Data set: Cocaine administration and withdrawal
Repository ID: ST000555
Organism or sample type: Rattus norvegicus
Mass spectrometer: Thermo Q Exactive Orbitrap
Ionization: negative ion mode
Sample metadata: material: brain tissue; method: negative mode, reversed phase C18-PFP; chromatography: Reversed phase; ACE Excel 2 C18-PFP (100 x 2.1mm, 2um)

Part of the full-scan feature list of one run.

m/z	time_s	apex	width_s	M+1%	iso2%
708.5	210	1.1e4	2	-	-
386.3	210	9.7e3	2	-	-
812.2	210	7.3e3	4	-	-
239.0	210	7.1e3	5	-	-
939.1	210	6.1e3	3	-	-
870.5	210	9.8e3	2	40	-
663.6	210	6.4e3	2	51	-
323.2	210	5.8e3	3	-	-
467.1	211	9.2e3	1	39	-
872.5	211	6.9e3	6	41	-
372.3	211	7.7e3	4	-	-
375.1	211	2.0e4	2	-	-
723.2	211	1.5e4	3	-	-
578.6	211	8.5e3	2	-	-
723.9	211	8.4e3	2	-	-
964.4	211	7.2e3	2	63	-
654.4	211	6.4e3	5	45	-
415.2	212	8.8e3	3	-	-
922.6	212	5.9e3	4	-	-
872.9	212	1.2e4	2	-	-
377.2	212	9.1e3	2	-	-
784.0	212	5.7e3	2	-	-
344.2	213	8.4e3	2	-	-
375.1	214	1.8e4	2	22	-
959.6	214	1.5e4	3	48	25
944.5	214	8.4e3	4	28	-
414.2	215	1.3e4	3	-	-
995.6	215	7.9e3	3	-	-
527.2	216	1.8e4	4	29	-
512.4	216	1.7e4	3	-	-
487.4	216	1.5e4	3	38	-
473.4	216	1.3e4	2	33	-
959.8	216	7.0e3	2	-	-
489.4	216	5.6e3	3	-	-
908.8	216	1.0e4	3	47	-
533.2	216	6.8e3	3	-	-
865.3	217	9.4e3	3	46	-
345.2	217	7.5e3	2	31	-
795.3	218	2.1e4	3	-	-
996.4	218	9.1e3	3	77	-
880.3	218	6.5e3	3	67	-
981.3	218	1.3e4	4	50	-
428.3	218	1.2e4	5	-	-
995.0	218	1.1e4	4	-	-
794.7	219	3.6e4	3	34	-
243.2	219	1.2e4	4	-	-
805.4	219	7.8e3	4	-	-
742.0	219	7.3e3	2	37	-
992.5	219	6.8e3	5	-	-
653.9	219	6.5e3	4	-	-
758.3	219	5.7e3	2	-	-
429.3	219	5.7e3	5	-	-
928.0	219	7.9e3	3	-	-
410.3	220	3.0e4	3	-	-
411.3	220	2.3e4	3	18	-
991.7	220	5.7e3	8	-	-
986.6	220	5.7e3	4	-	-
903.5	220	2.0e4	2	53	-
984.0	220	9.7e3	4	-	-
898.3	220	9.0e3	3	-	-
899.3	220	8.5e3	2	-	-
836.8	220	7.4e3	2	73	-
979.3	220	7.3e3	4	61	-
953.1	220	5.6e3	4	-	-
937.8	221	1.5e4	2	35	17
926.6	221	2.0e4	4	-	-
143.1	221	1.7e4	3	-	-
669.2	221	1.0e4	3	41	-
986.3	221	7.0e3	2	46	-
408.3	221	6.0e3	2	-	-
405.2	222	2.1e4	3	30	-
933.7	222	1.9e4	2	66	-
575.3	222	1.0e4	2	34	-
197.1	222	9.7e3	2	-	-
516.2	222	6.5e3	3	-	-
345.2	222	8.0e3	2	-	-
605.1	223	6.8e3	4	-	-
486.3	223	6.2e3	4	-	-
959.5	223	6.7e3	6	-	-
358.2	223	6.4e3	3	36	-
846.4	224	6.4e3	2	-	-
958.9	224	6.3e3	3	-	-
879.2	224	2.0e4	4	76	-
905.3	224	1.5e4	3	34	-
909.8	224	6.9e3	4	-	-
890.1	224	6.4e3	3	49	-
997.8	225	4.1e4	3	52	-
362.1	225	9.2e3	3	-	-
241.1	225	2.3e4	2	27	-
904.9	225	7.7e3	3	-	-
947.9	225	6.2e3	5	-	-
815.6	225	6.0e3	2	-	-
487.4	226	6.9e3	3	-	-
341.2	226	7.1e3	3	-	-
872.3	227	9.8e3	5	65	-
850.7	227	9.0e3	5	39	-
330.2	227	9.2e3	3	28	-
902.6	227	9.0e3	3	-	-
901.9	227	7.8e3	3	62	-
299.1	227	5.6e3	3	-	-
984.8	228	2.7e4	4	50	-
970.8	228	1.6e4	5	-	-
387.3	228	9.0e3	3	33	-
924.6	228	6.7e3	5	-	-
980.2	228	4.0e4	3	45	21
789.5	228	1.7e4	2	40	13
869.5	228	1.6e4	2	57	-
991.3	228	1.4e4	4	65	-
764.7	228	7.6e3	3	35	-
940.9	228	7.3e3	6	-	-
589.3	228	6.0e3	3	-	-
646.1	228	5.8e3	2	36	-
923.7	229	9.3e3	5	-	-
228.9	229	7.2e3	4	-	-
228.2	230	1.8e4	2	-	-
281.2	230	1.7e4	2	19	-
479.2	230	1.5e4	2	35	-
439.2	230	9.1e3	4	-	-
843.6	230	7.2e3	3	-	-
501.1	230	6.9e3	3	-	-
249.1	231	8.0e3	3	-	-
494.2	231	7.7e3	2	49	-
601.4	231	7.2e3	2	32	-
363.2	231	6.0e3	2	-	-
317.2	232	1.4e4	3	24	16
364.2	232	1.2e4	2	31	-
570.4	232	2.4e4	2	23	13
346.2	232	1.9e4	2	19	-
924.1	233	6.4e3	6	-	-
477.4	233	2.7e4	2	28	-
307.1	233	9.6e3	2	-	-
499.2	233	7.6e3	2	51	-
238.2	233	6.7e3	2	-	-
513.3	234	1.2e4	2	47	-
430.4	234	9.0e3	3	-	-
251.0	234	6.6e3	6	-	-
411.3	234	6.1e3	3	-	-
250.5	235	1.2e4	2	-	-
269.1	235	3.7e4	2	14	-
596.9	235	1.3e4	2	-	-
150.1	235	6.3e3	2	-	-
373.2	235	5.9e3	3	-	-
483.3	236	1.4e4	2	35	-
923.6	236	7.3e3	3	-	-
228.2	236	6.9e3	3	-	-
229.0	236	5.8e3	4	-	-
111.1	236	5.6e3	5	-	-
436.3	236	9.9e3	2	-	-
931.5	237	6.7e3	3	60	-
992.2	238	3.6e4	3	36	-
265.0	238	1.7e4	2	15	-
393.2	238	7.2e3	2	-	-
991.5	238	2.8e4	3	-	-
982.3	238	1.6e4	4	32	-
242.2	238	1.3e4	2	-	-
274.1	239	1.4e4	2	17	-
458.3	239	7.5e3	5	-	-
269.1	239	7.3e3	2	-	-
298.2	239	9.0e3	2	-	-
444.3	240	1.6e4	2	29	-
557.4	240	2.4e4	3	38	19
883.3	241	5.9e3	4	56	-
282.2	241	8.3e3	2	-	-
940.9	242	6.3e3	3	57	-
313.2	242	5.9e3	3	-	-
940.5	242	1.3e4	3	-	-
939.3	242	6.9e3	2	-	-
332.2	243	2.6e4	2	19	-
442.2	243	1.8e4	2	39	-
253.1	244	8.9e3	3	-	-
154.9	244	8.4e3	2	-	-
413.3	244	7.0e3	4	-	-
670.2	244	5.6e3	3	-	-
460.4	244	7.6e3	4	-	-
456.4	244	6.0e3	1	-	-
155.3	244	1.8e4	3	-	-
377.2	244	1.4e4	2	30	26
984.0	245	7.6e3	2	-	-
410.3	245	1.4e4	2	-	-
984.6	245	1.1e4	3	-	-
637.2	245	7.1e3	4	-	-
271.2	246	1.9e4	2	28	-
614.8	246	1.3e4	4	-	-
592.9	246	1.2e4	3	-	-
532.3	246	1.1e4	3	-	-
145.1	246	9.7e3	7	-	-
313.2	246	8.2e3	2	-	-
321.2	246	1.2e4	3	23	-
533.2	246	8.3e3	3	-	-
974.7	246	7.8e3	4	-	-
309.2	246	6.0e3	2	-	-
816.3	246	5.8e3	3	49	-
143.1	247	1.6e4	3	-	-
557.3	247	9.1e3	2	-	-
525.3	247	6.8e3	5	-	-
531.3	247	3.2e4	3	-	-
274.1	247	2.5e4	2	21	-
443.6	247	8.5e3	5	-	-
767.6	247	6.2e3	3	53	-
607.3	247	6.1e3	6	-	-
